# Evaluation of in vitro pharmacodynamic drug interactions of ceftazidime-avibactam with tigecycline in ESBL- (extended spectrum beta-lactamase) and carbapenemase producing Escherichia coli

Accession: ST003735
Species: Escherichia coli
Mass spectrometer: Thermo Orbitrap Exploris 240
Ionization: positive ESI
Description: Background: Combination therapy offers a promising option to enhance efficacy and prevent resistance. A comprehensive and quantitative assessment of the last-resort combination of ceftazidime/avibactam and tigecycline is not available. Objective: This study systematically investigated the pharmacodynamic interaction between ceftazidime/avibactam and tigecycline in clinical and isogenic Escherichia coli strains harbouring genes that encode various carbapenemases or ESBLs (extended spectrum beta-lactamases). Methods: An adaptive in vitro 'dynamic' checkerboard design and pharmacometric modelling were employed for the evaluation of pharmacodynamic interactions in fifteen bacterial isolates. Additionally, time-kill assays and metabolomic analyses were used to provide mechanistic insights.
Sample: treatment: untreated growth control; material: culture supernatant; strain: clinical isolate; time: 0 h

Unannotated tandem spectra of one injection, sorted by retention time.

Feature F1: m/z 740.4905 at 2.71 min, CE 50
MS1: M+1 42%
{"peak_list": {"125.0857": 26,"169.1339": 100,"188.1944": 24,"197.1289": 52,"340.0301": 27,"680.6664": 26}}

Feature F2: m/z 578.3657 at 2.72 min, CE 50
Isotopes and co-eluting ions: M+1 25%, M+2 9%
{"peak_list": {"70.0651": 85,"86.0963": 100,"90.1901": 36,"131.2064": 36,"228.4217": 71,"506.4849": 42}}

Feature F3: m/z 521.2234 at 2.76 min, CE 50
{"peak_list": {"70.0646": 21,"78.3554": 17,"86.4804": 17,"90.1078": 16,"91.6921": 16,"170.9595": 19,"228.4108": 100}}

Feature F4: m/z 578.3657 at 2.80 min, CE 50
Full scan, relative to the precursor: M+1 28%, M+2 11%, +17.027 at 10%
{"peak_list": {"70.0650": 78,"86.0965": 100,"160.0547": 28,"289.7056": 29,"468.0572": 33}}

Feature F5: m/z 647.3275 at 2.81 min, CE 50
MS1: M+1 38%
{"peak_list": {"70.0651": 99,"75.9003": 40,"86.0962": 100,"120.0806": 52,"585.6794": 50}}

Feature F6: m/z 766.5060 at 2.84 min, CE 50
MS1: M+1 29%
{"peak_list": {"87.8164": 7,"103.3832": 8,"139.7172": 8,"183.1491": 10,"228.4022": 100,"228.4352": 74}}

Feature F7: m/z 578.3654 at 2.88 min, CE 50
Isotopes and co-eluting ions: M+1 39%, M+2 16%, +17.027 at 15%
{"peak_list": {"70.0651": 93,"86.0967": 100,"120.0804": 51,"170.0011": 33,"388.9655": 35}}

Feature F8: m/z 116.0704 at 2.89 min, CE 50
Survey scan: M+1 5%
{"peak_list": {"70.0650": 100,"116.0705": 22}}

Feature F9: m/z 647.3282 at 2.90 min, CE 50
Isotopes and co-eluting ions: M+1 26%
{"peak_list": {"70.0649": 100,"72.9821": 58,"86.0966": 80,"96.1030": 63,"198.1045": 48,"265.2560": 55,"320.3283": 55}}

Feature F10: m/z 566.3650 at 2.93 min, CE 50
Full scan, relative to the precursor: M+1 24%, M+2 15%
{"peak_list": {"66.1677": 11,"67.8808": 11,"111.5255": 14,"228.4275": 100,"278.3908": 13,"394.8965": 11,"464.4421": 15}}

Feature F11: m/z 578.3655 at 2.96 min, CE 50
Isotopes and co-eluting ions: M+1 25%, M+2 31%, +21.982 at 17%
{"peak_list": {"70.0651": 100,"229.1529": 18,"258.9258": 15,"316.2858": 15,"564.9042": 15,"565.7869": 16}}

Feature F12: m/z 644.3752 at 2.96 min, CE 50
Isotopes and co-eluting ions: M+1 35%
{"peak_list": {"70.0649": 70,"86.5909": 24,"110.0712": 62,"228.4027": 100,"228.4347": 67,"251.1505": 82}}

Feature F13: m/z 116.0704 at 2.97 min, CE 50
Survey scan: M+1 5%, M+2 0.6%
{"peak_list": {"70.0650": 100,"116.0705": 21}}

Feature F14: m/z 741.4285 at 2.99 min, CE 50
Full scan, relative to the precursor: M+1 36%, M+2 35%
{"peak_list": {"86.0965": 40,"110.0714": 100,"174.8321": 28,"182.1553": 34,"251.1514": 58,"638.9770": 41}}

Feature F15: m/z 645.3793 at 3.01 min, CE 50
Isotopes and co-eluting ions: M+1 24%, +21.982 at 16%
{"peak_list": {"85.5840": 18,"210.9029": 15,"228.4059": 100,"228.4511": 48,"325.9198": 17,"392.9447": 16}}

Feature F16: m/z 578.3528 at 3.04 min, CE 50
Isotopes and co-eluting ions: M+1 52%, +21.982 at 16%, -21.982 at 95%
{"peak_list": {"70.0650": 100,"70.1078": 13,"86.0965": 19,"90.4528": 17,"109.0903": 15,"118.5781": 15,"127.2707": 14,"128.2079": 13,"228.3401": 18,"228.4033": 66,"228.4502": 47,"228.4992": 17}}

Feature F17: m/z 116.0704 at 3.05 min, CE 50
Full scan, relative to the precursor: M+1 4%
{"peak_list": {"70.0650": 100,"116.0705": 21}}

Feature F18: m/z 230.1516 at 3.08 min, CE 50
{"peak_list": {"70.0650": 100,"71.0683": 54,"86.0963": 4}}

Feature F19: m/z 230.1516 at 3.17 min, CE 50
{"peak_list": {"70.0650": 100,"71.0683": 52,"86.0964": 4}}

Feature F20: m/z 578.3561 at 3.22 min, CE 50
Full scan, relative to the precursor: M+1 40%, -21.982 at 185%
{"peak_list": {"64.3438": 12,"70.0651": 48,"72.0809": 20,"84.1366": 12,"89.4653": 10,"94.2754": 12,"123.2661": 13,"228.3941": 26,"228.4247": 100,"333.1602": 14}}

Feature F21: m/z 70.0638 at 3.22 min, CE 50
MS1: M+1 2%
{"peak_list": {"43.0541": 1,"68.0493": 1,"70.0650": 100}}

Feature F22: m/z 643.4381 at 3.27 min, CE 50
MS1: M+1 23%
{"peak_list": {"70.0651": 100,"72.0807": 56,"86.0966": 98,"100.9269": 29,"116.0706": 67,"116.9526": 36,"185.1657": 33,"212.7575": 36,"213.1636": 30}}

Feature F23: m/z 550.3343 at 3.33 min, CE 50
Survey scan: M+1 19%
{"peak_list": {"58.6708": 64,"59.2631": 56,"67.2223": 56,"67.8378": 58,"73.4704": 58,"105.4590": 65,"106.1342": 76,"167.5767": 57,"228.4119": 100}}

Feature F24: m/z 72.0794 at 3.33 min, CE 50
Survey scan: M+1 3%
{"peak_list": {"55.0542": 90,"57.0572": 14,"72.0807": 100}}

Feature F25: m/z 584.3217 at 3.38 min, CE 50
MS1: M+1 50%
{"peak_list": {"70.0649": 100,"226.0302": 58,"352.7542": 59,"355.8538": 57}}

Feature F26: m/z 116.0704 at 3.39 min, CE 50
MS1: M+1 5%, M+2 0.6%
{"peak_list": {"70.0650": 100,"116.0705": 21}}

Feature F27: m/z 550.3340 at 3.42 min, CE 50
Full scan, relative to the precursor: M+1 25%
{"peak_list": {"70.2710": 17,"110.0719": 24,"192.1805": 20,"228.4286": 100}}

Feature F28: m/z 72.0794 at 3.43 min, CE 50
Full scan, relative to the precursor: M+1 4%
{"peak_list": {"55.0541": 100,"57.0572": 13,"72.0807": 92}}

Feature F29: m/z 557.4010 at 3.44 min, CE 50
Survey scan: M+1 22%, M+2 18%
{"peak_list": {"70.0653": 65,"72.0808": 50,"84.0808": 42,"86.0964": 40,"104.1071": 33,"146.0268": 36,"225.1596": 100,"242.1869": 80}}

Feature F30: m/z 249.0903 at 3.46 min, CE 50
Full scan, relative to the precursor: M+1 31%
{"peak_list": {"55.0544": 6,"56.0493": 67,"61.0105": 38,"72.0807": 54,"74.0598": 8,"84.0443": 42,"104.0527": 37,"108.0560": 15,"111.0551": 100,"120.0806": 11,"139.0504": 10,"141.0659": 13,"167.0812": 66,"185.0919": 42}}

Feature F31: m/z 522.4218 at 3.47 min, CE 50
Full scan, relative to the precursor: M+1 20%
{"peak_list": {"60.0807": 7,"104.1069": 100}}

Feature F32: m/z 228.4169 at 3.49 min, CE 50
{"peak_list": {"70.0650": 100}}

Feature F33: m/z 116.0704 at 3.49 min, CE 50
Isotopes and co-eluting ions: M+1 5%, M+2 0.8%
{"peak_list": {"70.0651": 100,"116.0706": 21}}

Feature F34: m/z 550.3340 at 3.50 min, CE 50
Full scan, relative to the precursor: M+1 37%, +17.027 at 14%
{"peak_list": {"73.4628": 8,"113.7238": 9,"228.4097": 100,"235.1192": 15,"466.5732": 8,"507.8580": 10}}

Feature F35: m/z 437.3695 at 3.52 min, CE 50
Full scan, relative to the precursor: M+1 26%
{"peak_list": {"51.9142": 15,"104.1068": 100,"151.9918": 14,"197.0204": 16,"221.0691": 18}}

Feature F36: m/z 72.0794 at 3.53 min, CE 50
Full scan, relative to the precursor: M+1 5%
{"peak_list": {"55.0542": 100,"57.0572": 15,"72.0807": 92}}

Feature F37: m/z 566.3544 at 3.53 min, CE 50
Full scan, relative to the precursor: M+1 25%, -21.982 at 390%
{"peak_list": {"72.0808": 53,"79.1006": 45,"86.0973": 62,"104.1070": 100,"120.0809": 87,"213.1036": 40,"219.1511": 48}}

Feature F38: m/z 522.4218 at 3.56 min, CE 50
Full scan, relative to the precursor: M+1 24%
{"peak_list": {"60.0806": 6,"104.1069": 100}}

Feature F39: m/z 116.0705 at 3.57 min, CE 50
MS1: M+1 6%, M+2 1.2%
{"peak_list": {"70.0650": 100,"116.0705": 22}}

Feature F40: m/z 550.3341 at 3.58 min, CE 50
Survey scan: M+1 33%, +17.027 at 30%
{"peak_list": {"110.0723": 67,"115.9827": 59,"235.1188": 100,"385.1331": 76}}

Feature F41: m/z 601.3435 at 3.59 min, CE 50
{"peak_list": {"70.0651": 100,"77.0099": 51,"98.8814": 62,"196.9263": 53,"222.1562": 53}}

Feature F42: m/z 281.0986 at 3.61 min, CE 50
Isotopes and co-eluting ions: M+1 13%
{"peak_list": {"72.0807": 4,"86.0963": 100,"228.4168": 29}}

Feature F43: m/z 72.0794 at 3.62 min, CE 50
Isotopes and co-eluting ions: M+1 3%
{"peak_list": {"55.0541": 100,"57.0572": 15,"72.0807": 90}}

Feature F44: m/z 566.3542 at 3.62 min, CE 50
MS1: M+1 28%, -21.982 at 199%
{"peak_list": {"70.0650": 40,"72.0805": 55,"82.8744": 32,"120.0814": 100}}

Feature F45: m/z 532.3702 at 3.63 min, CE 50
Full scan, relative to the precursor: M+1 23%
{"peak_list": {"72.0807": 57,"86.0963": 100,"143.1177": 36,"396.1996": 19}}

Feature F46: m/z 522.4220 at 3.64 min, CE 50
{"peak_list": {"56.5723": 6,"65.4882": 7,"81.8417": 6,"89.8114": 6,"95.7746": 6,"104.1068": 100,"121.2913": 7,"228.4105": 53,"280.4626": 7,"292.1752": 19,"312.8797": 7,"368.5938": 6}}

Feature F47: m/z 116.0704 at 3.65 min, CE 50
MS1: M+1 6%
{"peak_list": {"70.0650": 100,"116.0705": 21}}

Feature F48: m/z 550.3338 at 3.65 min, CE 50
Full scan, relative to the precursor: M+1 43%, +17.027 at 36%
{"peak_list": {"76.0750": 71,"125.1568": 87,"235.1194": 100,"274.8563": 90,"347.8901": 91}}

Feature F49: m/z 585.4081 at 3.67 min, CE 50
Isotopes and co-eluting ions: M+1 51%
{"peak_list": {"70.0656": 34,"120.7280": 21,"147.6329": 20,"228.4048": 100,"228.4353": 48,"250.6863": 20,"499.4217": 20}}

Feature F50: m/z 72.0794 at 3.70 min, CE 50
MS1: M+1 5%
{"peak_list": {"55.0541": 100,"57.0572": 14,"72.0807": 88}}

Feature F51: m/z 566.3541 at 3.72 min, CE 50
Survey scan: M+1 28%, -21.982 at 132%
{"peak_list": {"72.0806": 42,"81.0158": 34,"81.0870": 30,"107.1137": 32,"120.0805": 100,"171.9220": 30,"187.9159": 34,"219.1490": 40,"322.2511": 38,"339.8614": 32,"383.9936": 39,"502.6914": 35}}
